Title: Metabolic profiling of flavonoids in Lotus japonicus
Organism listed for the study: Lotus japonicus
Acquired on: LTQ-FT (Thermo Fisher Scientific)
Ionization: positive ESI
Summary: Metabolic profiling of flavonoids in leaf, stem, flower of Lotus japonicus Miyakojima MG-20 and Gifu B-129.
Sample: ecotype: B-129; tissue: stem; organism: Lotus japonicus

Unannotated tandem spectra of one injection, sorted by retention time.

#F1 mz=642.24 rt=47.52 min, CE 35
287.08 [100%] 288.01 [12%] 310.91 [7%] 311.13 [9%] 329.03 [10%] 352.99 [19%] 395.00 [19%] 413.00 [36%] 430.95 [32%] 448.24 [13%] 448.91 [43%] 449.82 [8%] 510.94 [14%] 552.98 [13%] 570.90 [22%] 588.78 [12%] 589.02 [9%] 606.68 [8%] 622.92 [9%] 623.21 [8%] 624.36 [14%] 624.78 [28%]

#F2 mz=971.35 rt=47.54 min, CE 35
657.08 [23%] 675.09 [29%] 692.99 [56%] 707.05 [26%] 722.72 [30%] 723.00 [29%] 793.27 [33%] 804.76 [100%] 922.84 [40%] 923.19 [24%] 927.24 [33%] 928.35 [27%] 934.14 [26%] 934.88 [30%] 935.10 [30%] 938.68 [24%] 940.85 [24%] 941.17 [35%] 951.18 [47%] 952.19 [57%] 953.02 [38%] 953.35 [84%]

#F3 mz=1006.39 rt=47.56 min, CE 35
340.86 [18%] 382.96 [18%] 558.96 [25%] 612.97 [17%] 613.18 [22%] 630.80 [33%] 631.04 [43%] 657.13 [19%] 669.13 [16%] 674.83 [23%] 675.18 [25%] 692.94 [49%] 705.00 [20%] 723.08 [18%] 904.86 [17%] 905.13 [19%] 923.02 [24%] 940.90 [42%] 949.13 [16%] 969.92 [21%] 970.84 [100%] 982.40 [33%]

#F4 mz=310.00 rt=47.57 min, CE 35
174.90 [4%] 176.87 [8%] 201.86 [10%] 202.88 [4%] 203.95 [22%] 207.99 [5%] 208.97 [8%] 209.98 [4%] 210.96 [3%] 239.82 [5%] 243.93 [28%] 244.98 [15%] 245.96 [74%] 246.99 [18%] 266.74 [8%] 266.93 [9%] 267.83 [54%] 268.89 [5%] 279.12 [5%] 281.00 [14%] 281.92 [100%] 282.90 [12%]

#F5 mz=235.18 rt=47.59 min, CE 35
85.91 [100%] 86.92 [4%]

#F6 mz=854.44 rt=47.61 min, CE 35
267.01 [9%] 429.00 [8%] 433.10 [6%] 441.26 [14%] 459.14 [100%] 477.17 [89%] 494.98 [21%] 495.23 [23%] 567.24 [6%] 573.22 [12%] 585.20 [26%] 603.21 [37%] 621.18 [49%] 639.16 [60%] 677.37 [53%] 678.32 [20%] 679.25 [7%] 765.20 [6%] 774.82 [8%] 783.13 [22%] 801.03 [10%] 837.17 [9%]

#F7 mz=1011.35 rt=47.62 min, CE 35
405.12 [3%] 609.17 [7%] 653.12 [5%] 653.44 [3%] 654.05 [2%] 905.23 [3%] 925.22 [4%] 926.28 [3%] 949.23 [11%] 950.28 [8%] 963.20 [5%] 964.21 [2%] 964.46 [3%] 967.32 [100%] 968.31 [54%] 969.33 [12%] 973.86 [3%] 981.04 [2%] 981.32 [2%] 993.14 [27%] 994.16 [14%] 995.24 [2%]

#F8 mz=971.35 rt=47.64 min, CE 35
367.02 [25%] 600.75 [31%] 630.73 [23%] 631.01 [28%] 656.92 [36%] 657.12 [33%] 674.96 [31%] 675.27 [24%] 693.01 [100%] 705.11 [40%] 705.36 [28%] 723.01 [48%] 905.07 [43%] 922.97 [42%] 923.16 [33%] 934.96 [31%] 940.89 [52%] 941.21 [46%] 951.21 [39%] 952.97 [44%] 953.28 [43%] 954.06 [23%]

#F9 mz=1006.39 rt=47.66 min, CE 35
311.00 [15%] 340.83 [14%] 341.00 [15%] 347.14 [13%] 383.02 [18%] 558.98 [18%] 573.09 [17%] 588.93 [13%] 630.82 [37%] 631.09 [49%] 656.86 [21%] 675.07 [31%] 684.91 [13%] 692.96 [57%] 693.91 [15%] 705.05 [28%] 723.00 [20%] 904.99 [18%] 923.07 [21%] 940.93 [33%] 970.79 [100%] 971.82 [21%]

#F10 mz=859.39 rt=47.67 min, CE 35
405.00 [3%] 469.14 [14%] 470.21 [3%] 631.22 [100%] 632.21 [26%] 633.23 [7%] 697.20 [10%] 698.07 [3%] 698.35 [3%] 841.19 [2%]

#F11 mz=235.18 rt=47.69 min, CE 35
85.91 [100%] 86.91 [5%]

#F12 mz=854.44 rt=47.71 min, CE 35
267.14 [10%] 367.09 [6%] 429.04 [8%] 433.23 [8%] 440.97 [6%] 441.27 [11%] 459.15 [100%] 477.15 [89%] 495.17 [22%] 567.10 [7%] 573.31 [12%] 585.22 [26%] 603.18 [42%] 621.08 [60%] 639.10 [69%] 677.30 [12%] 764.86 [8%] 765.19 [9%] 783.07 [23%] 783.36 [18%] 800.95 [11%] 837.31 [11%]

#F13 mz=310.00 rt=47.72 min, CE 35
174.90 [5%] 176.86 [6%] 180.01 [5%] 201.91 [19%] 202.87 [5%] 203.90 [29%] 207.91 [5%] 208.13 [5%] 209.04 [14%] 209.99 [5%] 243.99 [38%] 244.96 [26%] 245.92 [66%] 246.96 [18%] 266.77 [7%] 267.82 [65%] 268.89 [6%] 279.09 [6%] 280.95 [13%] 281.92 [100%] 282.96 [15%] 287.85 [6%]

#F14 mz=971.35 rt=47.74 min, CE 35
363.03 [20%] 367.04 [21%] 613.23 [19%] 630.93 [22%] 692.82 [37%] 693.03 [43%] 703.13 [19%] 705.07 [21%] 722.88 [43%] 793.30 [33%] 829.05 [26%] 842.60 [22%] 923.28 [24%] 924.03 [25%] 934.20 [20%] 934.99 [41%] 940.15 [24%] 941.07 [28%] 951.18 [32%] 952.70 [25%] 953.21 [29%] 954.10 [100%]

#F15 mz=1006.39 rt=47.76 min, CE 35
311.14 [19%] 340.91 [25%] 383.01 [19%] 630.95 [20%] 657.07 [29%] 674.68 [21%] 675.01 [29%] 686.89 [20%] 692.41 [27%] 692.61 [49%] 693.04 [100%] 704.83 [24%] 722.93 [21%] 905.94 [22%] 922.58 [38%] 923.19 [21%] 940.71 [23%] 941.10 [22%] 970.29 [49%] 970.64 [65%] 970.99 [60%] 971.85 [22%]

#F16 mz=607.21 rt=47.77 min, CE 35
194.96 [15%] 236.05 [4%] 336.06 [3%] 365.15 [11%] 368.12 [12%] 380.26 [3%] 395.17 [3%] 397.15 [44%] 404.00 [3%] 410.10 [17%] 411.09 [9%] 434.16 [4%] 436.01 [14%] 448.10 [100%] 559.05 [3%] 559.36 [5%] 560.04 [4%] 577.15 [31%] 577.89 [5%] 578.30 [3%] 589.11 [4%] 591.99 [4%]

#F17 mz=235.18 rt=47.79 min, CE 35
85.96 [100%] 86.96 [6%]

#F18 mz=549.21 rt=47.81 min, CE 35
301.01 [100%] 302.00 [13%] 462.96 [7%]

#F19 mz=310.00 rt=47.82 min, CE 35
174.76 [4%] 174.99 [4%] 176.91 [10%] 201.86 [11%] 203.92 [29%] 208.00 [9%] 209.03 [10%] 209.91 [4%] 211.00 [4%] 243.92 [33%] 244.96 [20%] 245.98 [63%] 246.93 [20%] 251.10 [4%] 266.83 [7%] 267.86 [67%] 268.89 [6%] 278.90 [4%] 279.14 [4%] 280.95 [14%] 281.88 [100%] 282.91 [12%]

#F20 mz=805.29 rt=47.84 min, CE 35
311.04 [46%] 311.26 [35%] 323.11 [100%] 364.99 [39%] 389.08 [40%] 526.89 [80%] 527.12 [75%] 539.05 [37%] 541.13 [41%] 557.06 [47%] 565.04 [39%] 582.85 [61%] 600.96 [39%] 757.06 [66%] 759.20 [50%] 773.12 [44%] 774.84 [52%] 776.51 [91%] 785.21 [60%] 786.02 [81%] 787.21 [66%] 788.20 [40%]

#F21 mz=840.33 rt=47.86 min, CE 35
311.10 [24%] 322.97 [21%] 323.17 [23%] 340.83 [11%] 341.10 [12%] 447.01 [10%] 447.24 [12%] 527.11 [15%] 539.15 [10%] 541.15 [14%] 556.94 [10%] 559.13 [12%] 583.20 [11%] 600.88 [10%] 601.12 [11%] 738.88 [12%] 739.11 [10%] 757.04 [19%] 774.94 [27%] 775.37 [14%] 804.86 [100%] 805.90 [41%]

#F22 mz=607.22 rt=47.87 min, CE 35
194.95 [11%] 236.04 [10%] 365.10 [12%] 368.16 [7%] 380.02 [4%] 392.09 [8%] 393.04 [5%] 395.19 [4%] 397.26 [39%] 410.09 [42%] 410.83 [8%] 411.08 [9%] 435.95 [11%] 436.26 [7%] 448.14 [100%] 558.84 [5%] 559.10 [9%] 560.15 [4%] 577.18 [52%] 578.11 [10%] 589.09 [6%] 591.10 [6%]

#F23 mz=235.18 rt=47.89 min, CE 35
85.99 [100%] 86.95 [6%]

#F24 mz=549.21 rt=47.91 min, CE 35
301.05 [100%] 302.02 [17%] 351.20 [3%] 368.84 [3%] 462.93 [8%] 463.75 [3%] 480.92 [3%] 501.11 [3%] 505.03 [2%] 519.03 [2%] 530.06 [17%] 530.97 [12%] 531.98 [4%]

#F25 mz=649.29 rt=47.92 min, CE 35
526.05 [3%] 599.10 [10%] 616.98 [3%] 617.27 [3%] 630.15 [2%] 631.09 [100%] 631.99 [9%]

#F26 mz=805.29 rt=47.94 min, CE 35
311.13 [32%] 323.09 [100%] 325.06 [25%] 353.11 [26%] 364.98 [30%] 365.17 [28%] 389.09 [36%] 509.05 [38%] 526.91 [51%] 527.13 [55%] 539.01 [31%] 539.18 [34%] 558.95 [25%] 565.12 [28%] 583.09 [43%] 601.01 [32%] 739.11 [26%] 757.03 [41%] 759.08 [29%] 774.98 [49%] 786.78 [32%] 787.10 [51%]

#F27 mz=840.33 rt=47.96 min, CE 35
311.00 [20%] 323.03 [30%] 325.04 [13%] 340.75 [13%] 446.83 [13%] 447.09 [19%] 464.95 [12%] 527.09 [14%] 539.06 [12%] 540.90 [13%] 557.08 [12%] 583.21 [13%] 600.93 [17%] 665.14 [15%] 665.35 [13%] 756.87 [12%] 757.17 [13%] 774.69 [20%] 775.05 [25%] 804.09 [11%] 804.87 [100%] 805.95 [23%]

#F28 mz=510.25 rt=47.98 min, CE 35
285.16 [15%] 302.83 [4%] 303.04 [3%] 456.86 [2%] 457.14 [3%] 474.96 [100%] 478.06 [12%] 479.14 [4%] 491.08 [4%] 492.54 [8%] 492.85 [8%]

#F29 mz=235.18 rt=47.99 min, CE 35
85.95 [100%] 86.96 [7%]

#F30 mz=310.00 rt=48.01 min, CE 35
174.95 [6%] 176.90 [9%] 179.86 [3%] 201.91 [14%] 202.91 [5%] 203.86 [23%] 205.01 [3%] 208.01 [5%] 209.05 [10%] 209.96 [5%] 239.86 [3%] 243.98 [31%] 244.99 [21%] 246.00 [58%] 246.96 [17%] 266.90 [7%] 267.86 [55%] 268.90 [6%] 279.12 [5%] 280.91 [12%] 281.90 [100%] 282.91 [11%]

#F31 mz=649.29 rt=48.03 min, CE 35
526.07 [2%] 599.12 [10%] 630.08 [2%] 631.05 [100%] 631.89 [7%] 632.09 [7%]

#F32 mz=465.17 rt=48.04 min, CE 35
152.96 [3%] 302.97 [100%] 304.05 [5%] 429.03 [3%] 446.92 [2%] 447.11 [2%]

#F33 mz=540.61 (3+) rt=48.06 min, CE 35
456.15 [3%] 491.18 [20%] 497.60 [9%] 498.25 [2%] 498.72 [2%] 509.50 [12%] 510.23 [3%] 521.04 [3%] 522.93 [3%] 525.19 [3%] 525.58 [8%] 526.00 [5%] 529.13 [2%] 582.67 [4%] 583.10 [2%] 626.26 [2%] 679.65 [4%] 680.26 [4%] 736.29 [100%] 736.74 [78%] 737.26 [34%] 737.76 [7%]

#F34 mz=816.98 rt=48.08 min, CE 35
242.00 [7%] 343.87 [14%] 345.86 [22%] 346.08 [13%] 347.96 [9%] 437.74 [38%] 437.94 [39%] 438.95 [11%] 439.95 [100%] 440.94 [20%] 441.91 [56%] 442.91 [5%] 443.85 [7%] 457.50 [8%] 531.96 [10%] 533.53 [5%] 533.90 [15%] 534.82 [5%] 535.86 [7%] 618.98 [6%] 620.95 [6%] 798.88 [6%]

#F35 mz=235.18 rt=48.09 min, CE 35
85.91 [100%] 86.92 [5%]

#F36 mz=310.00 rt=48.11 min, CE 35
174.95 [4%] 176.74 [5%] 176.96 [11%] 201.90 [20%] 202.87 [6%] 203.87 [25%] 208.06 [5%] 209.02 [9%] 210.04 [6%] 211.00 [4%] 224.94 [4%] 243.91 [34%] 244.96 [18%] 245.91 [69%] 246.92 [18%] 266.82 [9%] 267.81 [61%] 268.83 [10%] 279.01 [4%] 280.94 [13%] 281.91 [100%] 282.93 [12%]

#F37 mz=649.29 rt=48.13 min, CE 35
382.86 [2%] 383.21 [2%] 401.09 [3%] 526.03 [5%] 599.08 [8%] 605.11 [2%] 617.01 [5%] 631.05 [100%] 632.10 [9%]

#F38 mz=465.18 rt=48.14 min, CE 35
153.01 [2%] 303.01 [100%] 303.99 [6%] 428.98 [3%]

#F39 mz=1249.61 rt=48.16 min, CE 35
423.16 [70%] 441.04 [22%] 441.18 [20%] 581.12 [48%] 599.07 [34%] 810.27 [58%] 810.67 [48%] 811.35 [40%] 829.76 [23%] 922.46 [26%] 922.68 [32%] 922.89 [24%] 940.82 [22%] 984.49 [26%] 1102.69 [67%] 1103.10 [100%] 1104.01 [35%] 1148.86 [24%] 1163.82 [29%] 1179.95 [18%] 1221.13 [20%] 1231.22 [30%]

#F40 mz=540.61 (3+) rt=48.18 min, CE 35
491.14 [18%] 491.39 [14%] 491.78 [5%] 494.98 [5%] 497.68 [6%] 498.06 [3%] 498.27 [3%] 509.50 [10%] 509.81 [9%] 521.28 [3%] 524.10 [2%] 525.46 [10%] 525.75 [5%] 526.03 [3%] 582.53 [4%] 626.11 [3%] 679.82 [4%] 680.09 [3%] 736.34 [100%] 736.72 [77%] 737.23 [26%] 737.72 [3%]

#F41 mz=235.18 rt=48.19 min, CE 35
85.91 [100%] 86.90 [5%]

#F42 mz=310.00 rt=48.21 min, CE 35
174.99 [5%] 176.94 [10%] 201.84 [17%] 202.74 [5%] 203.83 [26%] 208.06 [5%] 208.98 [10%] 210.04 [8%] 239.82 [7%] 243.95 [34%] 244.95 [27%] 245.93 [69%] 246.96 [17%] 266.88 [7%] 267.83 [70%] 268.82 [7%] 278.77 [6%] 279.01 [8%] 280.97 [17%] 281.92 [100%] 282.93 [15%] 291.08 [5%]

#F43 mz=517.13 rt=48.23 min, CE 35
269.02 [100%] 270.00 [16%]

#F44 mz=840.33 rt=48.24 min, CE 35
311.11 [29%] 323.06 [26%] 325.01 [12%] 325.17 [10%] 341.06 [12%] 367.03 [10%] 388.95 [11%] 447.10 [13%] 465.01 [10%] 527.04 [16%] 556.99 [12%] 558.98 [12%] 739.00 [10%] 756.99 [15%] 774.99 [30%] 775.93 [9%] 804.18 [12%] 804.87 [100%] 805.56 [15%] 805.79 [19%] 806.03 [20%] 821.12 [10%]

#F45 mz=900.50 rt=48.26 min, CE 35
409.18 [4%] 437.16 [10%] 437.35 [10%] 455.19 [100%] 456.20 [9%] 617.09 [12%] 651.11 [10%] 652.26 [5%] 685.01 [6%] 702.89 [24%] 720.84 [39%] 721.35 [4%] 721.81 [4%] 850.85 [4%] 855.23 [32%] 856.00 [10%] 856.18 [9%] 856.39 [10%] 857.24 [7%] 864.74 [5%] 865.11 [7%] 881.96 [5%]

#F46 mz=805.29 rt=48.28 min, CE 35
311.04 [44%] 323.05 [96%] 325.02 [38%] 353.06 [42%] 364.99 [56%] 367.02 [36%] 388.99 [34%] 447.06 [43%] 508.99 [33%] 527.06 [100%] 539.14 [60%] 541.05 [40%] 559.06 [30%] 582.91 [49%] 600.81 [45%] 601.09 [30%] 739.17 [32%] 757.04 [49%] 774.98 [69%] 786.13 [30%] 786.41 [31%] 787.19 [37%]

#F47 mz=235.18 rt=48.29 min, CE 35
85.87 [100%] 86.91 [6%]

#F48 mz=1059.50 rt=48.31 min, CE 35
389.23 [6%] 417.25 [10%] 435.11 [29%] 453.00 [12%] 453.29 [6%] 521.09 [16%] 538.56 [6%] 539.08 [40%] 556.94 [50%] 574.97 [11%] 593.14 [21%] 611.00 [7%] 696.87 [19%] 697.12 [18%] 715.03 [26%] 720.91 [10%] 732.76 [26%] 750.33 [7%] 750.78 [8%] 896.99 [8%] 912.97 [100%] 947.87 [9%]

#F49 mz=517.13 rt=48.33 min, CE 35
269.05 [100%] 270.03 [13%]

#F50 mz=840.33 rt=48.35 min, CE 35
311.09 [21%] 323.04 [24%] 325.04 [11%] 340.89 [13%] 364.97 [7%] 417.09 [8%] 447.01 [12%] 464.93 [8%] 527.05 [17%] 540.98 [11%] 541.17 [11%] 557.05 [15%] 558.86 [12%] 559.08 [9%] 582.91 [8%] 600.76 [7%] 756.97 [14%] 774.96 [27%] 775.87 [7%] 804.90 [100%] 805.65 [14%] 805.99 [18%]

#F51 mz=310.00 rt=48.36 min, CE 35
174.92 [5%] 176.93 [11%] 201.87 [15%] 202.98 [4%] 203.92 [19%] 207.96 [6%] 208.96 [8%] 209.92 [5%] 243.97 [27%] 245.04 [23%] 246.00 [65%] 246.96 [17%] 266.83 [8%] 267.90 [63%] 268.83 [6%] 268.99 [7%] 278.96 [6%] 280.79 [10%] 280.99 [11%] 281.87 [100%] 282.91 [12%] 291.03 [4%]

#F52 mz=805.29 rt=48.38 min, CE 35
311.10 [32%] 323.08 [96%] 340.88 [29%] 352.92 [32%] 353.12 [30%] 365.05 [40%] 367.03 [30%] 401.13 [31%] 447.04 [40%] 527.15 [100%] 539.05 [39%] 540.95 [35%] 557.03 [35%] 582.93 [33%] 600.88 [39%] 601.09 [34%] 631.17 [36%] 757.06 [35%] 763.09 [45%] 774.78 [49%] 775.10 [75%] 775.95 [30%]

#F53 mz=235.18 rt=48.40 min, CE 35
85.90 [100%] 86.91 [7%]

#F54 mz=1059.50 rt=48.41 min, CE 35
417.32 [11%] 435.12 [20%] 453.16 [13%] 538.97 [39%] 556.86 [32%] 557.18 [37%] 570.32 [11%] 592.98 [20%] 593.18 [22%] 696.68 [11%] 696.84 [22%] 697.05 [34%] 714.91 [16%] 715.12 [19%] 732.35 [16%] 732.85 [28%] 750.78 [14%] 888.94 [14%] 912.85 [100%] 939.48 [10%] 1011.04 [10%] 1040.91 [12%]

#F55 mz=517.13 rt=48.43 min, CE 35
269.08 [100%] 270.08 [16%]

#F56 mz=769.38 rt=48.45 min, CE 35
289.00 [12%] 309.12 [11%] 326.96 [19%] 327.17 [19%] 345.04 [48%] 420.90 [10%] 464.99 [41%] 556.99 [16%] 557.23 [10%] 574.64 [23%] 574.95 [34%] 593.07 [43%] 645.27 [10%] 723.63 [12%] 732.57 [14%] 732.93 [26%] 741.20 [20%] 750.13 [21%] 750.36 [10%] 751.10 [100%] 752.13 [39%] 753.09 [36%]

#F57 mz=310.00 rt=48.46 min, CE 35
174.83 [7%] 176.80 [12%] 201.91 [19%] 202.93 [6%] 203.91 [30%] 207.95 [6%] 209.04 [14%] 209.99 [6%] 239.88 [7%] 244.00 [32%] 245.00 [23%] 245.97 [96%] 246.94 [25%] 265.91 [5%] 266.88 [9%] 267.85 [67%] 268.85 [13%] 279.05 [6%] 280.92 [15%] 281.88 [100%] 282.90 [15%] 291.18 [6%]

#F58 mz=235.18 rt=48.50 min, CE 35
85.90 [100%] 86.89 [5%]

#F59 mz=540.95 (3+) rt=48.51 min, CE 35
482.23 [3%] 491.16 [18%] 491.46 [13%] 491.69 [12%] 494.98 [4%] 495.21 [5%] 497.77 [5%] 509.60 [11%] 510.21 [5%] 525.37 [9%] 525.69 [6%] 526.15 [5%] 582.63 [6%] 583.01 [3%] 626.32 [3%] 679.71 [6%] 680.22 [6%] 680.64 [3%] 736.22 [100%] 736.73 [91%] 737.24 [35%] 737.67 [11%]

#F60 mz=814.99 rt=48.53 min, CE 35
242.00 [16%] 243.86 [7%] 343.81 [12%] 345.82 [12%] 346.02 [12%] 347.98 [7%] 437.88 [83%] 438.88 [20%] 439.88 [100%] 440.85 [16%] 441.88 [29%] 456.91 [5%] 531.86 [13%] 533.83 [12%] 535.82 [6%] 615.10 [5%] 616.95 [7%] 618.98 [10%] 769.08 [8%] 790.60 [6%] 795.43 [7%] 797.24 [5%]

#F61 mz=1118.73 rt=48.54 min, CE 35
655.49 [23%] 741.00 [15%] 762.10 [20%] 810.45 [20%] 954.21 [69%] 956.33 [16%] 1071.05 [18%] 1072.04 [18%] 1072.67 [19%] 1072.93 [34%] 1073.24 [100%] 1073.64 [26%] 1074.33 [24%] 1083.05 [20%] 1087.19 [17%] 1092.03 [22%] 1098.92 [34%] 1099.18 [36%] 1099.92 [18%] 1100.08 [18%] 1100.39 [19%] 1100.96 [23%]

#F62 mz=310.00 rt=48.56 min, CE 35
174.94 [5%] 176.82 [10%] 176.98 [9%] 201.89 [14%] 202.83 [4%] 203.87 [25%] 208.08 [5%] 208.83 [7%] 209.03 [6%] 209.84 [5%] 210.97 [6%] 243.99 [32%] 244.93 [22%] 245.92 [70%] 246.89 [21%] 266.82 [9%] 267.81 [65%] 268.88 [9%] 280.97 [11%] 281.91 [100%] 282.88 [7%] 283.08 [8%]

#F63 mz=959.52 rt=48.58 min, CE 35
421.25 [25%] 439.18 [53%] 457.16 [36%] 579.31 [9%] 597.17 [26%] 615.06 [35%] 620.79 [14%] 621.03 [14%] 632.37 [13%] 632.94 [37%] 650.71 [17%] 651.04 [12%] 778.99 [8%] 783.21 [11%] 796.83 [8%] 797.04 [11%] 811.81 [9%] 813.05 [100%] 911.80 [10%] 939.96 [10%] 940.90 [9%] 947.63 [9%]
